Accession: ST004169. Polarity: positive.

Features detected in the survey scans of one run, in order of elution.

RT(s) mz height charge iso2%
252 300.779 5.4e5 - -
252 104.071 4.6e5 - -
252 152.047 4.0e5 - -
252 186.185 3.5e5 - -
252 178.086 2.9e5 - -
252 301.175 2.0e5 - -
252 138.043 2.0e5 - -
252 204.142 1.9e5 - -
252 132.110 1.8e5 - -
252 186.076 1.8e5 - -
252 178.072 1.7e5 - -
252 213.123 1.6e5 - -
254 204.136 6.7e5 - -
254 156.138 1.8e5 - -
254 210.076 1.4e5 - -
256 204.107 3.8e5 - -
256 174.076 2.9e5 - -
256 232.129 2.2e5 - -
256 152.070 2.1e5 - -
256 312.111 2.0e5 - -
258 97.040 6.5e5 - -
258 82.053 5.3e5 - -
258 255.206 4.9e5 - -
258 126.055 3.9e5 - -
258 132.106 3.8e5 - -
258 204.092 2.6e5 - -
258 209.092 2.1e5 - -
258 95.024 1.8e5 - -
258 182.081 1.7e5 - -
260 202.118 4.4e5 - -
260 203.888 3.7e5 - -
260 130.050 3.5e5 - -
260 145.049 3.3e5 - -
260 162.149 3.1e5 - -
260 208.136 2.6e5 - -
260 190.144 2.0e5 - -
260 186.087 2.0e5 - -
260 186.112 2.0e5 - -
260 154.044 1.5e5 - -
260 270.144 1.4e5 - -
